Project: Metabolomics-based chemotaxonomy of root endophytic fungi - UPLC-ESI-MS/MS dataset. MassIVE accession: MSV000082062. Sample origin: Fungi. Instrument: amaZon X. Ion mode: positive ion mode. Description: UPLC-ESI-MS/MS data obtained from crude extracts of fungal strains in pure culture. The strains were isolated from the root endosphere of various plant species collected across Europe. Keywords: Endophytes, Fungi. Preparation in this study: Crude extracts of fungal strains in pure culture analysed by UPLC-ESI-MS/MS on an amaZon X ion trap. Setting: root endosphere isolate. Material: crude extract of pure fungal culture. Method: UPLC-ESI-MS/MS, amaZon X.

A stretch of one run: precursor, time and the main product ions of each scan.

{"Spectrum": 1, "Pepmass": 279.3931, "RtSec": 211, "mass": [121.085,208.102,209.045,219.051,220.025,236.042,260.025,261.159,262.065,263.922], "height": [0.19,0.45,0.29,1.00,0.39,0.18,0.21,0.16,0.26,0.25]}

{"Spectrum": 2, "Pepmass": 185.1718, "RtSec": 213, "mass": [107.958,141.050,141.988,143.899,159.950,161.022,161.945,163.051,168.075,173.835], "height": [0.18,0.58,1.00,0.30,0.51,0.28,0.43,0.44,0.23,0.27]}

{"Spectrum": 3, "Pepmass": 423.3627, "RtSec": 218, "mass": [359.065,362.112,385.673,386.015,390.965,402.946,404.031,405.119,406.210,407.056], "height": [0.37,0.32,0.38,0.41,0.52,0.34,1.00,0.91,0.63,0.40]}

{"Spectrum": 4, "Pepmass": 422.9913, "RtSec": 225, "mass": [286.969,356.080,359.070,363.165,379.207,381.095,404.129,405.177,405.979,412.663], "height": [0.47,0.51,0.38,0.37,0.36,0.48,0.84,1.00,0.63,0.35]}

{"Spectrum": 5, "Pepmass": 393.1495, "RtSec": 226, "mass": [149.001,157.072,268.205,279.074,302.089,331.083,373.090,374.107,375.077,385.840], "height": [1.00,0.48,0.62,0.69,0.53,0.44,0.69,0.65,0.54,0.47]}

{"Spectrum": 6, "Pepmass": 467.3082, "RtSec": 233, "mass": [254.147,335.181,405.018,423.186,430.105,430.989,433.099,448.211,449.116,453.147], "height": [0.37,0.46,0.43,1.00,0.37,0.37,0.55,0.76,0.64,0.36]}

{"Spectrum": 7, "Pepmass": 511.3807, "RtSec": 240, "mass": [213.125,379.128,381.136,421.052,422.298,424.171,467.225,491.956,493.226,494.190], "height": [0.77,0.44,0.55,0.67,0.40,0.47,1.00,0.61,0.94,0.83]}

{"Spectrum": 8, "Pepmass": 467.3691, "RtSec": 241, "mass": [334.081,429.962,434.103,436.147,439.287,448.199,449.093,450.095,451.136,453.119], "height": [0.44,0.42,0.45,0.52,0.52,0.95,0.78,0.75,1.00,0.55]}

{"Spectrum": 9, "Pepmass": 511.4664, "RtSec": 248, "mass": [423.240,448.937,456.478,467.229,475.186,477.866,485.963,493.078,494.181,503.837], "height": [0.34,0.33,0.35,1.00,0.33,0.35,0.44,0.60,0.42,0.35]}

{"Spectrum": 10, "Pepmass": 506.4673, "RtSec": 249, "mass": [380.138,489.232,490.219], "height": [0.11,1.00,0.27]}

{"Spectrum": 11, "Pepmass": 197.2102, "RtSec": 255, "mass": [137.022,153.228,176.949,179.090,179.246], "height": [0.42,1.00,0.07,0.54,0.29]}

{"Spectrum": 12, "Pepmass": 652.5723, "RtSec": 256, "mass": [244.098,245.119,381.226,409.243,440.211,441.182], "height": [0.88,0.11,0.04,0.10,1.00,0.14]}

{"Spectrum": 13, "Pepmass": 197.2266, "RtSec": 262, "mass": [153.150,158.993,176.867,177.091,178.173,179.145,185.038], "height": [0.76,0.28,0.26,0.25,0.17,1.00,0.81]}

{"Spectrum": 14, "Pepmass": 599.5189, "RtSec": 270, "mass": [439.117,470.037,471.015,471.519,492.100,537.077,555.135,561.949,563.878,583.261], "height": [0.82,0.63,0.83,0.65,0.71,0.64,0.95,0.93,1.00,0.59]}

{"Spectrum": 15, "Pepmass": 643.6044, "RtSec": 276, "mass": [332.083,334.088,447.227,580.088,599.246,600.230,608.088,624.162,625.203,625.927], "height": [0.16,1.00,0.18,0.10,0.19,0.12,0.12,0.13,0.13,0.10]}

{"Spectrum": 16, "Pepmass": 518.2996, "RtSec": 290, "mass": [342.139,368.086,386.103,387.100,473.151,474.141,475.184], "height": [0.11,0.07,1.00,0.23,0.11,0.09,0.05]}

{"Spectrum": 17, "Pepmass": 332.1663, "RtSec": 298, "mass": [180.069,181.070,196.065,198.027,214.052,266.088,296.111,297.157,313.235,314.094], "height": [1.00,0.09,0.10,0.04,0.22,0.05,0.74,0.10,0.05,0.29]}

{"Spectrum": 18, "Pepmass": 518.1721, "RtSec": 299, "mass": [296.157,386.139,475.175,476.190,483.106,484.169,501.106,507.675,508.172,508.605], "height": [0.27,0.52,0.19,0.16,0.17,0.44,1.00,0.37,0.24,0.16]}

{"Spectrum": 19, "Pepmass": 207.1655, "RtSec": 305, "mass": [124.991,135.053,150.990,159.147,179.082,183.151,188.145,189.109,195.991,204.771], "height": [0.11,0.12,0.16,0.15,0.22,0.61,0.09,1.00,0.53,0.12]}

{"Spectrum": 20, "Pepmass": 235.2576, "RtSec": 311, "mass": [135.120,163.103,165.033,176.119,189.060,191.086,193.028,207.088,217.069,220.050], "height": [0.10,0.19,0.28,0.12,0.52,0.77,0.37,1.00,0.29,0.47]}

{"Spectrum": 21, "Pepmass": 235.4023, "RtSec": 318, "mass": [159.088,163.011,165.012,175.144,189.101,191.084,193.039,207.077,217.113,220.006], "height": [0.23,0.27,0.27,0.16,0.49,0.63,0.43,1.00,0.39,0.37]}

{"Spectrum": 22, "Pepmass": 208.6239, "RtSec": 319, "mass": [109.115,132.991,135.066,149.119,151.074,165.018,178.994,189.082,191.083], "height": [0.28,0.47,0.80,1.00,0.68,0.30,0.35,0.51,0.53]}

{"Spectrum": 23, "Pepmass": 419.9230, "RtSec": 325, "mass": [358.156,376.201,384.104,385.089,402.116,403.147], "height": [0.07,0.17,1.00,0.22,0.35,0.06]}

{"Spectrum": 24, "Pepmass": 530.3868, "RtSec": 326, "mass": [442.095,443.145,450.113,468.099,469.144,486.042,487.067,512.145,519.205,519.627], "height": [0.45,0.26,0.48,1.00,0.30,0.46,0.35,0.31,0.35,0.34]}

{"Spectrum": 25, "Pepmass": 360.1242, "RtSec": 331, "mass": [314.091,316.150,317.144,340.084], "height": [0.04,1.00,0.19,0.11]}

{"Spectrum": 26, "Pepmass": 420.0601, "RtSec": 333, "mass": [358.060,375.188,376.168,384.091,385.088,400.104,401.114,402.142,403.153,410.147], "height": [0.14,0.22,0.34,1.00,0.21,0.46,0.76,0.85,0.23,0.13]}

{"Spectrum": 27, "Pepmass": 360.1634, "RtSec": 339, "mass": [314.125,316.137,317.145,340.120,341.091,342.115,343.045], "height": [0.04,1.00,0.15,0.22,0.14,0.15,0.04]}

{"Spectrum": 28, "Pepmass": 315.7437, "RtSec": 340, "mass": [180.072,196.040,198.054,214.025,215.019,269.094,278.127,296.110,297.161,298.065], "height": [0.05,0.12,0.14,1.00,0.09,0.17,0.23,0.67,0.09,0.40]}

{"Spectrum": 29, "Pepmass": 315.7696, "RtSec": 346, "mass": [151.074,198.037,214.030,216.002,267.016,278.014,286.104,296.141,297.131,298.010], "height": [0.24,0.19,1.00,0.17,0.17,0.11,0.13,0.95,0.10,0.14]}

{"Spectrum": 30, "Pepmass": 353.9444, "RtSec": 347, "mass": [150.981,178.983,208.040,225.984,307.086,308.093,334.120,336.088,337.084,343.147], "height": [0.28,0.14,0.26,0.05,0.12,0.10,0.07,1.00,0.14,0.05]}

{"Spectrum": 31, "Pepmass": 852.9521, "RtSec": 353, "mass": [398.310,399.337,706.437,707.409,708.369], "height": [0.18,0.05,1.00,0.38,0.10]}

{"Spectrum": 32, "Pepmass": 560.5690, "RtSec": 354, "mass": [278.033,281.008,303.036,380.288,398.331,399.337,412.210,542.130,543.173,543.957], "height": [0.07,0.08,0.07,0.22,1.00,0.24,0.09,0.10,0.09,0.08]}

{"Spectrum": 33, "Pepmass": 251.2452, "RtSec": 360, "mass": [207.087,221.062,233.020], "height": [0.19,0.90,1.00]}

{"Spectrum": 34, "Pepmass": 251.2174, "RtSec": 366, "mass": [189.018,207.080,221.064,233.058], "height": [0.04,0.27,0.86,1.00]}

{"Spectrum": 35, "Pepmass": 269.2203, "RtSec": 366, "mass": [207.108,221.046,233.082,251.064,252.061], "height": [0.05,0.06,0.21,1.00,0.11]}

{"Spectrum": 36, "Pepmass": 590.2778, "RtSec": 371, "mass": [466.074,510.093,511.065,528.043,529.057,554.041,555.034,572.027,572.989,573.997], "height": [0.10,0.43,0.20,0.39,0.17,0.43,0.22,1.00,0.28,0.07]}

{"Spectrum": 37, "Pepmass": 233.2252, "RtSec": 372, "mass": [162.972,177.032,187.026,191.014,205.058,218.061], "height": [0.04,0.35,0.10,0.18,1.00,0.06]}

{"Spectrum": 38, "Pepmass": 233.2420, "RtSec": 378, "mass": [147.059,161.125,163.060,172.985,175.119,177.035,189.199,191.041,205.072,218.005], "height": [0.10,0.07,0.06,0.09,0.09,0.60,0.06,0.20,0.65,1.00]}

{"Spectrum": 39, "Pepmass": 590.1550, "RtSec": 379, "mass": [488.074,510.067,511.069,528.074,529.044,553.992,555.009,572.028,573.038,574.045], "height": [0.06,0.34,0.18,0.34,0.17,0.28,0.20,1.00,0.26,0.06]}

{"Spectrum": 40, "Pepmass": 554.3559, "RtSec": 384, "mass": [420.715,421.155,421.650], "height": [1.00,0.47,0.22]}

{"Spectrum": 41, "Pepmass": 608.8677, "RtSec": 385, "mass": [316.096,475.172,561.077,571.087,573.177,574.175,589.139,590.198,591.137,592.154], "height": [0.37,0.25,0.12,0.42,1.00,0.32,0.24,0.23,0.28,0.20]}

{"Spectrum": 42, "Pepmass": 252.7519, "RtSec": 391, "mass": [173.137,191.088,205.067,207.090,217.051,221.078,223.054,233.056,235.055], "height": [0.09,1.00,0.09,0.25,0.86,0.08,0.10,0.16,0.41]}

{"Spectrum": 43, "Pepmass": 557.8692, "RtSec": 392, "mass": [481.098,494.056,496.068,497.063,510.043,513.042,538.088,539.081,540.021,541.016], "height": [0.54,0.19,0.60,0.31,0.33,0.50,0.22,0.18,1.00,0.28]}

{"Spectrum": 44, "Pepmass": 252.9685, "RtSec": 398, "mass": [173.114,191.100,207.089,214.995,217.060,221.014,223.081,233.078,234.045,235.037], "height": [0.12,1.00,0.29,0.20,0.93,0.60,0.20,0.96,0.13,0.40]}

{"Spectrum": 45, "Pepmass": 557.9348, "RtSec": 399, "mass": [468.148,494.092,496.013,497.100,513.071,538.129,539.122,540.071,541.082,542.107], "height": [0.52,0.32,0.33,0.33,0.52,0.94,1.00,0.91,0.52,0.32]}

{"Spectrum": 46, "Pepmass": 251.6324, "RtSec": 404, "mass": [177.093,205.068,206.099,207.010,215.026,221.073,223.029,233.036,234.019], "height": [0.08,0.38,0.06,0.04,0.05,0.14,0.04,1.00,0.07]}

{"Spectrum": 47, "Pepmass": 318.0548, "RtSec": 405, "mass": [161.954,212.200,213.188,219.044,282.326,286.995,288.084,298.065,299.075,300.163], "height": [0.70,0.15,0.15,0.48,0.14,0.14,1.00,0.18,0.65,0.17]}

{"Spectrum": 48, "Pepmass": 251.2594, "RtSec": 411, "mass": [138.153,150.030,177.087,191.069,205.055,207.082,215.141,221.056,232.102,233.035], "height": [0.07,0.10,0.07,0.05,0.10,0.15,0.14,0.68,0.11,1.00]}

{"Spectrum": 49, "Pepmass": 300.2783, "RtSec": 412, "mass": [150.018,182.058,183.059,184.085,281.265,282.079], "height": [0.05,1.00,0.05,0.13,0.04,0.59]}

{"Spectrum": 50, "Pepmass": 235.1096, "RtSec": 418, "mass": [131.113,135.068,165.025,176.101,189.057,191.079,193.029,207.047,217.099,220.035], "height": [0.09,0.08,0.22,0.13,0.43,0.57,0.37,1.00,0.26,0.59]}

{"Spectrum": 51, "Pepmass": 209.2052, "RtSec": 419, "mass": [149.029,163.091,167.097,191.063], "height": [0.07,0.11,0.07,1.00]}

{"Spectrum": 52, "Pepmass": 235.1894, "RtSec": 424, "mass": [159.023,163.100,164.998,189.062,191.070,192.991,204.986,207.062,217.034,220.052], "height": [0.35,0.45,0.32,0.82,1.00,0.33,0.19,0.91,0.49,0.44]}

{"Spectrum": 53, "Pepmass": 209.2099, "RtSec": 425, "mass": [132.959,139.083,149.109,163.090,165.053,167.006,173.147,176.082,179.158,191.049], "height": [0.05,0.15,0.19,0.12,0.22,0.09,0.06,0.20,0.19,1.00]}

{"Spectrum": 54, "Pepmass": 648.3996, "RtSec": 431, "mass": [310.933,333.943,334.935,361.902,362.956,364.950,391.034,391.952,392.924,393.930], "height": [0.05,0.10,0.22,0.15,0.06,0.14,0.05,1.00,0.27,0.06]}

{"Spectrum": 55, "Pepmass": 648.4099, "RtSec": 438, "mass": [311.986,319.963,334.009,334.969,361.989,362.970,364.972,389.976,391.947,392.923], "height": [0.06,0.05,0.07,0.25,0.09,0.12,0.23,0.05,1.00,0.29]}

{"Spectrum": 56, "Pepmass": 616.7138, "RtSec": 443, "mass": [290.139,320.109,321.113,465.663,466.164,466.676], "height": [0.09,1.00,0.08,0.29,0.20,0.06]}

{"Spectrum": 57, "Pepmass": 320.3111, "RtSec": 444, "mass": [161.980,190.013,272.135,290.095,291.070], "height": [0.21,0.11,0.07,1.00,0.13]}

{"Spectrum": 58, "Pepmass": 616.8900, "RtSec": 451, "mass": [290.125,320.110,321.110], "height": [0.10,1.00,0.14]}

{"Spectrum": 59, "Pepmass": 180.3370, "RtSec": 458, "mass": [120.137,133.178,140.021,148.050,153.108,165.073], "height": [0.29,0.11,0.19,0.41,1.00,0.42]}

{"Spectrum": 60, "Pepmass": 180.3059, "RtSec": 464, "mass": [120.031,123.024,149.928,153.068], "height": [1.00,0.42,0.37,0.69]}

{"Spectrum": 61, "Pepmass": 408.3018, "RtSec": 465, "mass": [215.054,243.049,244.046,247.076,290.096,291.066,389.168,389.384,390.113,391.112], "height": [0.12,0.70,0.14,0.43,0.94,0.18,0.47,0.12,1.00,0.17]}

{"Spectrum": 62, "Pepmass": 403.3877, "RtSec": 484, "mass": [247.082,273.020,274.062,291.047,292.062,359.165,360.133,385.030], "height": [0.08,0.53,0.05,0.62,0.07,1.00,0.22,0.05]}

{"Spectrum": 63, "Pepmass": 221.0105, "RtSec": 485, "mass": [122.094,146.022,147.013,149.073,175.074,190.991,192.990,203.076,218.835], "height": [0.15,0.16,0.37,0.32,0.70,0.21,1.00,0.64,0.18]}

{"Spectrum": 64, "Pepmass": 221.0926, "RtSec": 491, "mass": [122.147,149.053,161.053,175.053,177.086,185.147,196.959,200.927,210.931,211.244], "height": [0.61,0.22,0.72,0.23,1.00,0.40,0.19,0.16,0.22,0.26]}

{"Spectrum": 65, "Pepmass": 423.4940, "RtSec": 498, "mass": [251.088,295.246,317.235,335.120,351.053,365.097,369.157,404.191,405.268,406.226], "height": [0.18,0.15,0.13,0.18,0.13,0.13,0.13,0.24,1.00,0.41]}

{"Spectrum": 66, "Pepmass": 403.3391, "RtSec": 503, "mass": [247.082,273.022,291.059,359.144,360.160,385.159], "height": [0.12,0.13,0.36,1.00,0.22,0.10]}

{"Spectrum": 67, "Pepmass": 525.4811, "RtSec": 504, "mass": [481.149,482.133,507.124,508.127], "height": [1.00,0.25,0.50,0.15]}

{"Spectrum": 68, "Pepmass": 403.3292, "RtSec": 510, "mass": [247.062,273.044,291.052,359.156,360.162,385.111], "height": [0.05,0.09,0.17,1.00,0.22,0.09]}

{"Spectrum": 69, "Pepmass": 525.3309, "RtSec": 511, "mass": [273.040,414.026,479.171,480.134,481.135,482.140,505.055,506.077,507.094,508.183], "height": [0.10,0.16,0.15,1.00,0.54,0.11,0.08,0.59,0.31,0.11]}

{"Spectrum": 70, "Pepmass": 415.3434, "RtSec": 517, "mass": [119.108,120.107,127.036,133.030,247.032,277.001,279.083,295.062,397.124], "height": [1.00,0.06,0.06,0.12,0.07,0.15,0.08,0.24,0.18]}

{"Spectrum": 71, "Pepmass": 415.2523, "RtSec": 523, "mass": [119.112,133.060,247.069,259.069,277.059,279.079,295.085,395.220,396.285,397.202], "height": [1.00,0.15,0.09,0.07,0.12,0.08,0.25,0.11,0.11,0.19]}

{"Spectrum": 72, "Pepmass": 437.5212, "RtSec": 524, "mass": [209.150,267.114,303.081,391.126,393.128,397.147,418.180,419.140,420.108,421.225], "height": [0.23,0.24,1.00,0.43,0.43,0.23,0.55,0.57,0.23,0.37]}

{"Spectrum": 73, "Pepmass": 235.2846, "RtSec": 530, "mass": [121.021,135.108,159.091,173.045,174.940,176.106,189.027,191.068,202.966,217.041], "height": [0.10,0.10,0.45,0.72,0.18,0.22,1.00,0.59,0.12,0.88]}

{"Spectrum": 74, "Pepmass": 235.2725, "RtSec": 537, "mass": [131.111,159.067,163.104,173.107,176.061,189.046,191.048,192.046,193.045,217.032], "height": [0.27,0.55,0.34,0.32,0.19,1.00,0.63,0.34,0.32,0.88]}

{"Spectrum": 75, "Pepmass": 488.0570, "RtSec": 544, "mass": [235.108,236.079,371.105,372.067], "height": [0.66,0.09,1.00,0.09]}

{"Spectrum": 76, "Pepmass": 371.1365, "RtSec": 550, "mass": [235.090,236.068,268.261,330.072], "height": [1.00,0.16,0.07,0.04]}

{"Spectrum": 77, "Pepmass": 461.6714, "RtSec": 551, "mass": [235.112,250.066,285.204,332.135,418.154,425.259,442.241,443.282,444.323,445.275], "height": [0.20,0.08,0.11,0.10,0.08,0.21,0.24,1.00,0.42,0.23]}

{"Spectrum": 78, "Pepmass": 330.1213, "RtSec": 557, "mass": [266.054,305.061,307.008,307.992,324.987,326.323,326.719,327.175,327.917,328.327], "height": [0.08,0.09,1.00,0.09,0.11,0.07,0.12,0.12,0.09,0.22]}

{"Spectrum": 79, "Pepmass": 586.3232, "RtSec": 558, "mass": [425.979,428.031,429.967,457.006,458.023,551.272,554.029,567.193,569.264,576.163], "height": [0.08,0.11,0.07,1.00,0.31,0.11,0.08,0.09,0.11,0.08]}

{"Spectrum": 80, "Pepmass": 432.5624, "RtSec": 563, "mass": [162.030,273.117,288.082,290.127,318.092,319.108,401.180,402.186,403.215,415.205], "height": [0.04,0.08,0.17,0.06,0.28,0.09,0.24,1.00,0.18,0.07]}

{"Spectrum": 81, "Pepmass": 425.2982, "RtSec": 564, "mass": [269.118,285.138,325.139,335.221,365.095,405.269,406.274,407.258,408.270,423.131], "height": [0.23,0.32,0.23,0.25,0.27,0.92,0.39,1.00,0.49,0.20]}

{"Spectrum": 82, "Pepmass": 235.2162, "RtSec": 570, "mass": [121.105,159.024,163.120,165.018,173.062,189.086,191.084,192.051,193.116,217.061], "height": [0.08,0.20,0.15,0.11,0.36,1.00,0.50,0.15,0.43,0.69]}

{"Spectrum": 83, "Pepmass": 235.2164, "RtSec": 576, "mass": [149.074,159.115,163.005,165.095,173.076,189.088,191.085,191.984,193.051,217.061], "height": [0.22,0.18,0.17,0.16,0.36,0.99,1.00,0.49,0.34,0.87]}

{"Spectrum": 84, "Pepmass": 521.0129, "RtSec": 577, "mass": [184.080,463.090,464.052,479.068,502.290,503.259,505.039,507.031,508.030], "height": [0.39,0.13,0.04,0.20,0.53,0.15,0.17,1.00,0.22]}

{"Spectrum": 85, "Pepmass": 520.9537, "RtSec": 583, "mass": [184.113,463.072,479.060,502.339,505.107,507.017,508.023], "height": [0.06,0.10,0.09,0.10,0.10,1.00,0.26]}

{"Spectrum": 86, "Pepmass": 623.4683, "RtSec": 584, "mass": [423.169,477.265,522.028,523.020,551.229,569.203,579.249,586.047,604.251,607.276], "height": [0.44,0.24,0.62,1.00,0.30,0.28,0.26,0.21,0.28,0.21]}

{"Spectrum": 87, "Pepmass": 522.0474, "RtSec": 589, "mass": [463.032,479.028,480.070,502.315,505.067,506.087,507.008,507.998,509.038], "height": [0.07,0.07,0.05,0.11,0.06,0.04,1.00,0.26,0.07]}

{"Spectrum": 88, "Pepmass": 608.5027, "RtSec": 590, "mass": [333.221,403.204,467.278,509.162,522.048,580.331,589.220,590.012,590.296,591.219], "height": [0.37,0.28,0.32,0.35,0.47,1.00,0.80,0.40,0.30,0.85]}

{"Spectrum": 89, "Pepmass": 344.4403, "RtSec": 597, "mass": [102.142,120.120,240.232,269.313,300.314], "height": [0.57,0.97,0.05,0.04,1.00]}

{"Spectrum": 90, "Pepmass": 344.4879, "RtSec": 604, "mass": [102.139,120.112,186.105,240.245,244.938,300.281,307.210,325.122,326.245,327.146], "height": [1.00,0.89,0.35,0.68,0.51,0.87,0.19,0.20,0.32,0.26]}

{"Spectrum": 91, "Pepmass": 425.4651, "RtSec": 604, "mass": [197.156,209.122,227.150,243.150,244.132,245.126,267.176,268.155,285.167,407.236], "height": [0.17,0.51,0.20,0.36,0.77,0.65,1.00,0.18,0.64,0.53]}

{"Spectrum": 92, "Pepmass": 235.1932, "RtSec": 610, "mass": [131.065,159.081,163.143,173.056,189.061,191.107,192.123,193.138,217.104,220.045], "height": [0.20,0.27,0.23,0.27,0.80,0.65,0.24,0.30,1.00,0.15]}

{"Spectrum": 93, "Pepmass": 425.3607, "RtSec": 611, "mass": [184.175,245.139,267.131,285.170,345.253,346.203,365.093,389.287,407.234,408.248], "height": [0.30,0.21,0.32,0.43,0.97,0.19,0.22,0.20,1.00,0.24]}

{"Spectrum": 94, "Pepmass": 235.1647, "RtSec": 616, "mass": [159.095,161.103,163.090,173.109,189.080,191.118,192.052,193.003,205.109,217.049], "height": [0.22,0.08,0.11,0.16,0.83,0.58,0.30,0.38,0.08,1.00]}

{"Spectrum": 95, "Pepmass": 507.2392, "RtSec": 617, "mass": [375.259,463.137,464.133,489.112,490.082,491.224], "height": [0.05,1.00,0.35,0.60,0.12,0.06]}

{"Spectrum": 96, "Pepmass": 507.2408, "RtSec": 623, "mass": [407.071,447.080,448.206,463.145,464.115,465.257,489.109,489.281,490.107,493.039], "height": [0.12,0.12,0.14,1.00,0.20,0.12,0.59,0.13,0.18,0.13]}

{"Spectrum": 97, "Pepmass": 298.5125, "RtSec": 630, "mass": [180.042,185.961,254.115,279.144,280.074,281.018], "height": [0.33,0.07,0.04,0.16,1.00,0.05]}

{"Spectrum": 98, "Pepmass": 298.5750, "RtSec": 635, "mass": [173.085,180.056,198.101,248.053,268.304,270.268,279.057,279.800,280.059,280.246], "height": [0.15,0.65,0.31,0.13,0.40,0.14,0.22,0.28,1.00,0.44]}

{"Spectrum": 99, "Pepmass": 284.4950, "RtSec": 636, "mass": [184.016,201.873,202.242,202.998,219.943,227.041,234.991,238.196,265.080,265.308], "height": [1.00,0.22,0.25,0.61,0.34,0.28,0.35,0.23,0.21,0.59]}

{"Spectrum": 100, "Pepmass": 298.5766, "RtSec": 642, "mass": [149.073,163.146,181.070,216.802,255.958,269.713,279.241,280.060,280.929], "height": [0.07,0.19,0.34,0.17,0.09,0.24,0.67,1.00,0.49]}

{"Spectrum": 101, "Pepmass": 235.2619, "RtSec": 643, "mass": [159.086,163.160,165.043,173.052,176.011,189.080,191.099,192.022,193.056,217.047], "height": [0.18,0.32,0.19,0.31,0.20,0.66,0.54,0.63,0.34,1.00]}

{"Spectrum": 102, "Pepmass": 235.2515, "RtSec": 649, "mass": [131.065,135.060,159.087,176.196,189.104,191.099,191.987,193.016,217.057,220.034], "height": [0.22,0.17,0.33,0.23,1.00,0.74,0.16,0.27,0.32,0.18]}

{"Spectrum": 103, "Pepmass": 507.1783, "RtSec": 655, "mass": [155.055,193.035,243.064,299.144,349.138,350.116,351.148,381.159,382.136,421.218], "height": [0.09,0.11,0.21,0.87,1.00,0.12,0.14,0.92,0.23,0.62]}

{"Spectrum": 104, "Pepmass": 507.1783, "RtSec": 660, "mass": [243.081,299.161,349.140,351.159,381.184,382.121,385.213,421.253,425.327,429.289], "height": [0.07,0.22,0.28,0.07,0.47,0.06,0.05,0.16,0.05,1.00]}

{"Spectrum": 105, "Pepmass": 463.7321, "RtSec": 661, "mass": [199.100,215.023,255.153,256.125,337.124,338.154,377.275,385.302,445.265,461.313], "height": [0.09,0.06,0.05,0.05,1.00,0.18,0.12,0.57,0.06,0.05]}

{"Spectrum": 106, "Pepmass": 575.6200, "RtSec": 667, "mass": [455.331,456.313,495.304,496.302], "height": [1.00,0.28,0.31,0.04]}

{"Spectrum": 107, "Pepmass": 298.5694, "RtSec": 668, "mass": [128.991,180.041,180.137,261.212,268.179,274.740,279.123,279.804,280.069,281.077], "height": [0.09,0.36,0.05,0.05,0.06,0.05,0.08,0.35,1.00,0.12]}

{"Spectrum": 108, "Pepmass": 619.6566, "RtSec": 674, "mass": [499.318,500.348,539.267,540.292,561.319], "height": [1.00,0.27,0.14,0.05,0.05]}

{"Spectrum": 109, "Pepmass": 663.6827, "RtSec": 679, "mass": [543.340,544.319,583.340], "height": [1.00,0.32,0.11]}

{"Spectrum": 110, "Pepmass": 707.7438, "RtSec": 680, "mass": [587.403,588.334,589.367,627.344], "height": [1.00,0.33,0.06,0.05]}

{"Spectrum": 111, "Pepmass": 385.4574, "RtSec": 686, "mass": [134.101,246.084,324.403,325.171,328.362,340.229,365.255,366.310,367.198,367.385], "height": [0.60,0.33,1.00,0.49,0.50,0.33,0.35,0.97,0.50,0.59]}

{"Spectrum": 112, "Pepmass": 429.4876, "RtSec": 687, "mass": [174.057,309.257,311.273,312.326,324.377,382.265,409.323,410.249,411.247,412.293], "height": [0.11,0.10,1.00,0.10,0.06,0.06,0.07,0.09,0.12,0.16]}

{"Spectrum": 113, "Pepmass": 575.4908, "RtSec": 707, "mass": [265.019,393.170,455.319,456.304,477.197,495.343,528.337,542.265,557.346,558.333], "height": [0.15,0.36,1.00,0.23,0.28,0.18,0.19,0.22,0.53,0.61]}

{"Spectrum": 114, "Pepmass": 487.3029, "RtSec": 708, "mass": [305.128,407.267,409.196,429.152,439.312,467.246,468.214,469.208,470.238,471.262], "height": [1.00,0.51,0.70,0.40,0.47,0.69,0.69,0.69,0.42,0.53]}

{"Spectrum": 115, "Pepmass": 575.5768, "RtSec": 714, "mass": [333.230,349.240,455.300,531.366,532.428,557.278,558.117,558.291,560.334,564.867], "height": [0.45,0.36,1.00,0.68,0.39,0.49,0.40,0.72,0.37,0.53]}

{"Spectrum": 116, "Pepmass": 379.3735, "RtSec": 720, "mass": [145.104,157.100,159.092,199.132,213.113,239.117,253.160,283.241,295.212,309.222], "height": [0.31,0.17,0.26,0.26,0.19,0.20,1.00,0.16,0.69,0.82]}

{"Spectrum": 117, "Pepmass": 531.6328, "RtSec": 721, "mass": [349.113,353.276,354.232,411.410,450.235,451.277,462.238,512.372,513.325,522.766], "height": [0.47,0.62,0.47,0.67,0.51,0.66,0.48,1.00,0.69,0.47]}

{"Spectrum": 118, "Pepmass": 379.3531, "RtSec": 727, "mass": [157.115,159.129,171.122,197.137,251.146,253.209,293.178,295.212,309.240,348.215], "height": [0.47,0.98,1.00,0.34,0.40,0.94,0.57,0.75,0.45,0.55]}
